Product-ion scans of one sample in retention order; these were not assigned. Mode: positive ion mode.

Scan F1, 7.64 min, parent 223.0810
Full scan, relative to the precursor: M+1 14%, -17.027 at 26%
56.048 4 | 69.044 4 | 70.065 12 | 74.063 4 | 84.046 4 | 88.018 16 | 94.042 4 | 95.021 8 | 112.049 100 | 121.097 4 | 134.026 32 | 134.036 12 | 158.092 4 | 175.111 4

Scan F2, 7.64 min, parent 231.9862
70.062 4 | 84.047 4 | 84.080 4 | 85.065 8 | 105.053 4 | 116.075 4 | 132.075 4 | 133.052 4 | 133.086 12 | 136.933 4 | 146.061 8 | 152.016 4 | 160.069 12 | 161.082 100 | 173.097 4 | 175.096 4

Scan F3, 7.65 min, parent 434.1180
112.049 100 | 212.040 20 | 212.048 10 | 223.076 40

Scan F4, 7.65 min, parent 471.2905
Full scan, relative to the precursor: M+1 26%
42.034 9 | 72.083 100 | 112.050 9 | 136.064 19 | 179.017 9 | 187.076 9 | 197.131 9 | 201.088 9 | 226.159 9 | 227.101 19 | 227.113 9 | 364.213 9 | 471.295 37

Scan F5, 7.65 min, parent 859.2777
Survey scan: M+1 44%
535.072 2 | 535.088 2 | 568.144 7 | 568.175 34 | 568.238 2 | 856.564 2 | 856.597 2 | 859.272 100

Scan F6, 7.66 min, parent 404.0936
44.051 5 | 60.043 8 | 72.044 5 | 80.047 3 | 84.040 5 | 84.053 5 | 97.024 5 | 103.079 3 | 103.086 3 | 120.052 5 | 126.058 3 | 127.043 5 | 129.101 3 | 136.934 3 | 144.061 5 | 144.076 3 | 162.073 100 | 192.093 5

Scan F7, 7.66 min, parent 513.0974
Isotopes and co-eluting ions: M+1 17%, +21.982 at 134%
44.049 3 | 90.060 5 | 104.101 3 | 114.066 11 | 132.076 3 | 167.019 3 | 186.074 3 | 186.087 3 | 194.027 5 | 195.007 3 | 195.019 5 | 204.080 3 | 212.042 100 | 255.150 3

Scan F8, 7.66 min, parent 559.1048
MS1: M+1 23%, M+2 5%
129.096 8 | 136.062 64 | 137.051 4 | 180.081 4 | 212.050 12 | 348.072 100

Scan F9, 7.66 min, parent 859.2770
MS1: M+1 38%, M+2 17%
212.044 10 | 324.041 10 | 346.025 10 | 348.064 10 | 426.010 10 | 535.075 19 | 535.101 10 | 535.117 10 | 558.064 10 | 568.124 10 | 568.201 100 | 648.051 10 | 815.276 10 | 856.555 10

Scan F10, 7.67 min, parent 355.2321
58.060 9 | 84.080 100 | 97.032 9 | 130.046 9 | 131.033 9 | 131.991 9 | 136.053 18 | 136.061 18 | 145.056 9 | 177.022 9 | 177.041 9 | 235.023 18 | 250.089 18 | 250.102 9

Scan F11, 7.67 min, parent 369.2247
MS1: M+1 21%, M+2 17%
70.064 100 | 110.069 25 | 112.087 50 | 116.069 25 | 156.067 25 | 157.104 50 | 170.000 100 | 175.128 50 | 195.100 25 | 213.122 50 | 241.150 25 | 254.092 25 | 254.156 75 | 254.174 25 | 255.132 25 | 256.965 25 | 272.165 50 | 333.194 50

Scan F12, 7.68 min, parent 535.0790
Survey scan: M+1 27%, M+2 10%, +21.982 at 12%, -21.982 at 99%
110.073 3 | 136.051 14 | 190.049 3 | 200.923 3 | 216.014 31 | 226.062 29 | 228.095 3 | 234.024 14 | 235.111 3 | 244.081 3 | 288.017 3 | 306.025 17 | 323.020 3 | 324.036 100 | 437.132 7 | 437.144 7 | 437.168 7 | 517.260 7

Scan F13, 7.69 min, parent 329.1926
69.031 10 | 70.061 10 | 70.068 21 | 70.072 10 | 84.055 31 | 98.976 10 | 109.077 21 | 123.072 10 | 123.086 10 | 127.078 10 | 130.084 10 | 134.072 21 | 136.079 21 | 136.092 21 | 140.083 10 | 151.100 42 | 180.077 42 | 197.103 100

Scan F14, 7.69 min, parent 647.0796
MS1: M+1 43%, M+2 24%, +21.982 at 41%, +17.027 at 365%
70.062 3 | 142.950 5 | 152.057 3 | 226.071 3 | 244.989 3 | 309.996 3 | 310.014 3 | 324.049 13 | 324.067 3 | 328.025 5 | 346.028 100 | 346.064 3 | 426.014 3 | 444.002 5 | 444.283 3 | 629.026 3 | 630.288 3 | 647.079 8

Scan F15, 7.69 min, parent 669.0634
70.068 40 | 104.053 20 | 180.083 20 | 324.029 20 | 328.018 20 | 346.009 60 | 346.035 100 | 346.056 20 | 368.104 20 | 425.987 20 | 447.943 40 | 447.955 40 | 447.973 40 | 447.994 20 | 465.968 40 | 625.243 20 | 651.042 20 | 669.060 40

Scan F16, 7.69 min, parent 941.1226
112.047 3 | 306.043 3 | 555.130 7 | 594.053 3 | 612.066 17 | 612.112 7 | 788.032 3 | 788.111 3 | 806.038 7 | 806.106 7 | 830.052 3 | 830.093 10 | 923.105 7 | 923.131 7 | 923.148 3 | 938.182 3 | 941.116 100

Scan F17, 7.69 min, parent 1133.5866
226.130 20 | 272.147 40 | 272.167 100 | 273.163 20 | 371.135 20 | 371.168 20 | 389.162 20 | 470.210 80 | 470.228 40 | 471.210 20 | 488.235 80 | 497.272 40 | 568.285 40 | 568.315 80 | 568.346 40 | 569.314 40 | 699.320 40 | 1133.586 40

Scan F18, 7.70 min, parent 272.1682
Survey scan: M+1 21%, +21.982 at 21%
60.056 20 | 70.066 100 | 110.069 20 | 111.076 40 | 116.072 60 | 127.087 20 | 140.081 20 | 150.983 40 | 158.091 20 | 166.981 20 | 167.996 20 | 168.007 60 | 175.111 40 | 175.124 40 | 178.985 20 | 255.145 20

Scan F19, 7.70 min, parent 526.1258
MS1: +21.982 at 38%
70.063 25 | 84.042 25 | 177.028 50 | 211.018 100 | 212.042 50 | 219.021 50 | 219.033 50 | 221.053 50 | 231.048 50 | 235.012 75 | 247.014 75 | 322.049 100 | 322.066 50 | 397.069 50 | 397.097 50 | 451.077 50 | 451.098 50 | 487.180 50

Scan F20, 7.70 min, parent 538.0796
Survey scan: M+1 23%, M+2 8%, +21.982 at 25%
95.023 8 | 97.027 17 | 98.981 8 | 112.048 100 | 208.064 8 | 208.074 8 | 324.057 17 | 324.074 17 | 447.158 8 | 475.143 8 | 538.083 8

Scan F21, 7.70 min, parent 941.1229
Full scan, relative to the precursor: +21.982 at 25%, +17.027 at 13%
112.048 8 | 306.033 2 | 306.048 2 | 444.097 4 | 555.097 2 | 555.163 4 | 612.069 19 | 636.073 4 | 806.022 4 | 806.054 8 | 806.078 8 | 806.114 4 | 830.048 6 | 830.076 8 | 830.104 6 | 923.096 6 | 923.148 4 | 941.136 100

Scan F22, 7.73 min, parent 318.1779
60.078 33 | 70.032 33 | 70.066 100 | 81.037 33 | 84.044 67 | 84.080 100 | 85.068 33 | 86.097 33 | 108.052 33 | 130.078 33 | 130.088 67 | 153.097 33 | 156.077 33 | 172.095 33 | 172.113 100 | 181.084 33 | 189.138 67 | 189.157 33

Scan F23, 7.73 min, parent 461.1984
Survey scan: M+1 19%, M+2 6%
70.063 30 | 115.082 15 | 119.086 15 | 129.110 15 | 152.052 15 | 158.085 15 | 175.116 46 | 273.114 30 | 273.123 30 | 290.138 46 | 290.148 15 | 304.143 15 | 304.158 15 | 304.175 15 | 461.200 100

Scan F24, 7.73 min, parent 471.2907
70.062 7 | 72.080 100 | 94.034 7 | 97.023 7 | 102.053 7 | 112.053 57 | 113.056 15 | 116.073 15 | 132.078 7 | 136.064 51 | 197.129 15 | 226.149 15 | 306.057 15 | 330.067 15 | 348.067 15 | 356.159 15 | 386.014 15 | 471.286 43

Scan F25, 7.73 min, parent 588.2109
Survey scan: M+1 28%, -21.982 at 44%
155.077 50 | 342.123 50 | 468.191 50 | 469.140 50 | 487.155 100 | 487.174 50 | 520.285 50 | 526.202 50 | 570.203 50

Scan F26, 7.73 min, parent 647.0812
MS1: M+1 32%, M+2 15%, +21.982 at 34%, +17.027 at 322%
70.064 3 | 142.948 3 | 152.050 3 | 244.971 3 | 244.982 3 | 306.028 3 | 310.003 3 | 324.041 18 | 324.069 6 | 328.000 3 | 328.020 6 | 344.954 3 | 346.033 100 | 346.127 3 | 346.781 3 | 442.966 3 | 443.960 3 | 549.101 6

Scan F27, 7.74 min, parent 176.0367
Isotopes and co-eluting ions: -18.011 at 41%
44.983 20 | 60.057 20 | 67.043 20 | 70.062 20 | 70.072 40 | 71.067 20 | 74.007 20 | 100.019 40 | 102.031 20 | 112.022 100 | 112.032 40 | 130.022 20 | 130.040 20

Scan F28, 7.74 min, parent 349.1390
97.028 9 | 98.026 4 | 102.055 4 | 120.035 4 | 136.057 96 | 137.061 100

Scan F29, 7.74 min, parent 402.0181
70.063 25 | 116.066 25 | 135.056 25 | 138.060 25 | 157.106 25 | 180.934 25 | 190.047 50 | 198.940 100 | 198.952 50 | 204.135 50 | 206.057 75 | 208.052 25 | 226.060 25 | 240.950 25 | 246.098 25 | 251.095 25 | 255.168 25 | 402.018 50

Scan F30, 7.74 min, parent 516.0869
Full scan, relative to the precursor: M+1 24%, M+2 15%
127.081 14 | 130.049 14 | 131.045 27 | 143.036 14 | 162.019 27 | 179.055 41 | 199.081 14 | 209.010 41 | 231.035 27 | 231.044 27 | 233.064 14 | 234.093 14 | 242.987 14 | 258.135 14 | 266.990 27 | 387.022 41 | 387.053 100 | 441.031 27

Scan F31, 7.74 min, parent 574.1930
70.063 100 | 127.081 50 | 155.075 50 | 184.061 50 | 454.165 100 | 473.130 100 | 473.161 50

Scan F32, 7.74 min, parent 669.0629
70.063 20 | 328.005 20 | 328.020 20 | 328.038 20 | 346.012 40 | 346.028 100 | 346.054 40 | 367.999 20 | 368.037 20 | 447.970 80 | 448.005 40 | 568.014 20 | 568.272 20 | 651.042 20 | 651.063 20 | 660.329 20 | 665.307 20

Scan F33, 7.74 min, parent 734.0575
70.061 25 | 136.054 100 | 136.067 75 | 300.127 25 | 330.039 25 | 348.077 75 | 410.011 50 | 410.046 50 | 428.017 75 | 428.040 75 | 428.052 50 | 507.983 25 | 604.048 25 | 622.028 25

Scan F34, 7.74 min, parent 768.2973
731.662 100 | 765.913 100

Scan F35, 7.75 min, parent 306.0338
70.062 100 | 74.063 100 | 126.053 100

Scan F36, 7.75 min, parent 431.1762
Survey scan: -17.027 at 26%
70.062 100 | 84.039 25 | 86.091 25 | 98.984 25 | 102.051 25 | 120.080 25 | 128.071 25 | 148.052 50 | 148.064 50 | 155.082 75 | 159.071 25 | 187.080 50 | 213.095 25 | 241.085 50 | 259.084 50 | 259.100 75 | 284.121 75 | 284.131 25

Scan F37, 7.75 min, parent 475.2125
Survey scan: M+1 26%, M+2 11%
70.063 13 | 102.065 7 | 115.082 7 | 129.115 7 | 156.074 7 | 172.054 7 | 175.118 20 | 226.106 7 | 259.096 7 | 286.145 7 | 287.116 7 | 287.135 7 | 304.158 72 | 304.177 13 | 457.174 7 | 457.264 7 | 475.211 100

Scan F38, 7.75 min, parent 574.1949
70.060 6 | 127.086 6 | 136.056 6 | 155.082 6 | 273.116 6 | 445.196 6 | 454.151 6 | 455.127 12 | 455.154 6 | 473.118 6 | 473.173 12 | 512.198 12 | 522.926 6 | 556.280 6 | 574.193 100

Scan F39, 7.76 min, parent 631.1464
70.062 15 | 112.050 100 | 171.110 15 | 284.046 15 | 289.086 15 | 324.059 44 | 324.087 15 | 371.035 15 | 426.968 15 | 426.994 29 | 427.012 29 | 427.979 29 | 603.333 15

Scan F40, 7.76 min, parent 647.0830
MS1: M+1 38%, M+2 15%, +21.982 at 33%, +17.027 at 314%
142.945 3 | 244.980 3 | 318.134 3 | 324.037 14 | 328.005 14 | 328.023 10 | 328.038 3 | 346.022 100 | 403.157 3 | 444.266 7 | 444.304 10 | 564.256 3 | 629.058 3

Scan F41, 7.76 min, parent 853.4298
136.077 5 | 327.158 5 | 595.308 5 | 702.791 5 | 777.417 5 | 853.429 100

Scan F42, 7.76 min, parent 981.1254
136.056 25 | 152.059 50 | 444.085 50 | 593.245 25 | 652.085 50 | 732.034 25 | 812.058 25 | 828.037 50 | 828.062 25 | 830.020 50 | 830.085 99 | 830.137 25 | 846.051 100 | 846.080 75 | 846.125 100 | 853.437 25 | 963.094 50 | 963.155 75

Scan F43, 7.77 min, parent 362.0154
72.052 100 | 95.063 100 | 127.043 100 | 150.052 100 | 226.121 100 | 260.954 100 | 266.979 100 | 285.003 100 | 344.083 100

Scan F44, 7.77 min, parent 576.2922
254.166 50 | 346.025 100 | 355.200 50 | 373.209 50 | 461.188 50

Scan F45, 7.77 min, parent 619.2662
70.063 5 | 175.117 10 | 287.137 5 | 346.030 10 | 391.177 5 | 391.197 25 | 391.230 5 | 473.201 5 | 482.246 5 | 570.230 5 | 601.319 10 | 610.295 5 | 619.260 100

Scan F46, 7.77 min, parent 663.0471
70.063 33 | 129.107 33 | 136.069 33 | 340.029 33 | 348.054 33 | 348.072 67 | 348.088 33 | 361.999 100 | 362.028 33 | 460.163 33 | 478.252 33 | 561.992 33 | 628.290 33 | 642.376 33 | 645.007 33 | 645.064 33

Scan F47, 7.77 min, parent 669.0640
226.121 20 | 346.028 100 | 346.049 80 | 362.002 40 | 429.953 20 | 433.714 20 | 447.970 60 | 447.994 20 | 471.191 20 | 472.211 20 | 570.210 20 | 571.294 20 | 625.292 20 | 651.096 20 | 651.203 20

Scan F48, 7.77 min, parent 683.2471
70.065 13 | 155.079 13 | 336.055 25 | 435.706 13 | 472.000 25 | 472.018 13 | 533.763 13 | 597.329 13 | 628.815 13 | 648.341 13 | 661.362 13 | 683.252 100

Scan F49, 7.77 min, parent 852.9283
86.092 100 | 408.971 100 | 448.991 100 | 561.249 100 | 561.279 100 | 652.839 100 | 730.340 100 | 847.070 100 | 850.505 100 | 850.746 100

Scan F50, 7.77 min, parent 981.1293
152.054 31 | 330.054 15 | 348.067 15 | 444.079 15 | 618.064 15 | 636.059 15 | 636.080 31 | 636.112 31 | 652.068 47 | 716.025 15 | 716.055 15 | 830.028 46 | 830.073 100 | 846.072 62 | 846.088 31 | 853.425 31 | 963.099 47 | 963.169 31

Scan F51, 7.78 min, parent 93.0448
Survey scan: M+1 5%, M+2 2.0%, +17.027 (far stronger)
93.043 100

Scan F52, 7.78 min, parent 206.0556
53.035 33 | 56.051 33 | 58.063 33 | 68.043 33 | 80.046 67 | 80.053 33 | 82.063 33 | 84.042 33 | 84.080 100 | 85.051 33 | 86.098 67 | 96.042 33 | 98.063 33 | 98.983 33 | 108.043 33 | 146.066 33

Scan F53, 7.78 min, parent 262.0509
60.079 7 | 70.028 4 | 70.061 4 | 71.070 7 | 76.037 4 | 84.043 7 | 84.075 18 | 85.021 4 | 86.098 18 | 88.017 4 | 88.035 7 | 97.025 18 | 129.102 7 | 130.083 7 | 158.957 11 | 166.953 7 | 184.967 100 | 244.030 7

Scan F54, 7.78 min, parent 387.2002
70.064 18 | 71.044 6 | 84.078 12 | 113.037 42 | 175.120 24 | 176.996 24 | 184.066 12 | 191.040 18 | 195.101 12 | 197.166 60 | 225.158 12 | 231.097 12 | 243.170 12 | 254.147 18 | 255.102 12 | 272.174 100 | 274.960 12 | 289.014 24

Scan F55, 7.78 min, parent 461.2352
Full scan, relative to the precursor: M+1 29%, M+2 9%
70.062 15 | 84.076 15 | 84.083 15 | 86.096 15 | 129.057 15 | 129.100 61 | 130.039 15 | 133.053 15 | 147.113 31 | 175.111 15 | 183.108 31 | 185.099 15 | 218.150 80 | 244.098 46 | 315.126 31 | 333.170 31 | 390.190 31 | 461.235 100

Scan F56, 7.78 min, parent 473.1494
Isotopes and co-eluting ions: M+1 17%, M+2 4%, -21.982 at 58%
123.051 7 | 123.061 3 | 225.078 4 | 226.068 7 | 226.083 4 | 243.089 13 | 253.048 7 | 270.068 4 | 312.117 4 | 340.113 4 | 353.102 14 | 353.121 10 | 358.118 10 | 358.137 11 | 455.123 4 | 455.135 7 | 456.104 6 | 473.145 100

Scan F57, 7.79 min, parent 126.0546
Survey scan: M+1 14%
81.044 100

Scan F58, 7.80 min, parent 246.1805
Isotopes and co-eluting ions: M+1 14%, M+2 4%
60.047 14 | 60.079 43 | 69.067 14 | 70.067 14 | 84.039 14 | 84.078 100 | 85.065 14 | 86.095 58 | 102.090 14 | 106.058 14 | 130.083 99 | 136.054 14 | 136.061 14 | 141.108 29 | 152.059 14 | 152.073 14 | 182.104 14 | 187.099 14

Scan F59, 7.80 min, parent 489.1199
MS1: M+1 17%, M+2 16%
70.063 11 | 72.076 11 | 136.058 11 | 184.070 11 | 259.073 11 | 264.030 34 | 269.028 11 | 280.083 11 | 360.039 11 | 360.058 23 | 360.082 11 | 378.060 11 | 402.148 11 | 472.092 11 | 473.143 23 | 489.118 100

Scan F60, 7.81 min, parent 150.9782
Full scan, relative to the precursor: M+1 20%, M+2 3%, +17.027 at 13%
62.965 50 | 80.976 100

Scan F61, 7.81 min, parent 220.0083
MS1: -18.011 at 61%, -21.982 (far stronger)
57.070 33 | 72.086 33 | 86.988 33 | 97.028 100 | 118.047 33 | 122.037 33 | 138.053 33 | 140.040 33 | 205.160 33

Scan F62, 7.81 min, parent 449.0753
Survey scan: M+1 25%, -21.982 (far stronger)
84.084 5 | 131.098 5 | 147.070 5 | 152.024 5 | 167.037 10 | 177.050 5 | 177.065 5 | 179.045 5 | 191.050 5 | 199.013 16 | 221.053 26 | 221.070 5 | 230.971 5 | 233.002 10 | 239.064 10 | 275.010 10 | 320.034 100 | 449.071 16

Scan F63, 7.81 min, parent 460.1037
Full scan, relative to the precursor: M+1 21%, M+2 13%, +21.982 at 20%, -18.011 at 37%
70.063 67 | 76.038 33 | 119.083 33 | 124.031 33 | 129.094 33 | 130.035 33 | 130.052 67 | 145.063 67 | 177.037 100 | 184.066 67 | 187.076 67 | 223.065 67 | 253.069 100 | 254.085 67 | 285.046 67 | 289.105 67 | 298.047 100 | 340.065 67

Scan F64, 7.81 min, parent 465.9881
101.074 33 | 126.045 33 | 127.049 67 | 127.060 67 | 128.060 33 | 136.057 33 | 146.982 33 | 174.014 33 | 184.066 33 | 204.078 33 | 216.896 67 | 228.078 33 | 244.088 33 | 245.083 33 | 250.078 33 | 250.093 100 | 262.144 33 | 288.060 67

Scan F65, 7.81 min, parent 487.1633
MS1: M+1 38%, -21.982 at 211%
123.050 33 | 168.063 33 | 186.070 33 | 186.079 33 | 226.058 33 | 243.088 67 | 267.047 100 | 267.063 67 | 284.053 33 | 312.118 33 | 349.145 33 | 358.103 33 | 358.124 67 | 367.131 33 | 372.178 33 | 469.147 33 | 469.171 67 | 469.271 33

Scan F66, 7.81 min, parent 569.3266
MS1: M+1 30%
70.062 20 | 147.109 8 | 169.129 8 | 197.125 8 | 227.109 12 | 324.165 8 | 343.231 100 | 395.248 8 | 423.228 16 | 423.248 12 | 441.244 8 | 472.262 8 | 533.334 8 | 551.299 12 | 555.756 8 | 555.786 20 | 555.806 8 | 556.283 8

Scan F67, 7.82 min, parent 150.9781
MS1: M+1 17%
62.969 100 | 80.970 100

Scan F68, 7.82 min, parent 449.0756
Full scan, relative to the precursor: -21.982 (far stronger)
70.060 7 | 84.047 14 | 152.029 7 | 167.046 7 | 177.058 14 | 177.071 14 | 199.005 20 | 199.980 7 | 201.037 14 | 221.055 42 | 230.986 7 | 232.989 14 | 232.996 7 | 233.002 27 | 271.044 14 | 275.017 20 | 320.027 100 | 431.058 14

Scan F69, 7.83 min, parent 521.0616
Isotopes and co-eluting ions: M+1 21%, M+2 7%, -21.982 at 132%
70.062 14 | 145.058 27 | 220.010 27 | 226.071 27 | 226.087 14 | 243.018 27 | 259.080 14 | 306.021 14 | 306.058 27 | 324.044 100

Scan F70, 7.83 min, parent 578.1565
70.065 11 | 84.043 11 | 148.053 32 | 241.070 21 | 253.091 11 | 259.077 11 | 259.098 21 | 259.116 11 | 277.111 100 | 461.155 11 | 578.153 11

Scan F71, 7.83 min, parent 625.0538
97.028 4 | 118.067 4 | 136.058 17 | 136.072 4 | 183.143 4 | 186.074 9 | 204.072 4 | 204.087 28 | 211.143 4 | 300.196 9 | 306.023 4 | 324.052 40 | 348.064 9 | 348.083 13 | 351.128 4 | 405.013 4 | 426.986 4 | 428.032 100

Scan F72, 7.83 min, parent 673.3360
70.065 100 | 86.093 33 | 155.084 33 | 204.078 33 | 374.209 33 | 508.218 33 | 625.194 33 | 655.283 33

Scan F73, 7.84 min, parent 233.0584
84.082 67 | 98.974 33 | 112.020 33 | 125.072 100 | 132.008 33 | 153.065 33 | 160.070 33 | 161.076 67 | 162.098 100

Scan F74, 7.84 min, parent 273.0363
43.018 50 | 46.063 50 | 69.030 50 | 70.063 50 | 85.030 50 | 97.025 100 | 98.986 100 | 134.052 50 | 175.114 50

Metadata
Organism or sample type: Homo sapiens
Mass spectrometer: ABI Sciex 6600 TripleTOF
Study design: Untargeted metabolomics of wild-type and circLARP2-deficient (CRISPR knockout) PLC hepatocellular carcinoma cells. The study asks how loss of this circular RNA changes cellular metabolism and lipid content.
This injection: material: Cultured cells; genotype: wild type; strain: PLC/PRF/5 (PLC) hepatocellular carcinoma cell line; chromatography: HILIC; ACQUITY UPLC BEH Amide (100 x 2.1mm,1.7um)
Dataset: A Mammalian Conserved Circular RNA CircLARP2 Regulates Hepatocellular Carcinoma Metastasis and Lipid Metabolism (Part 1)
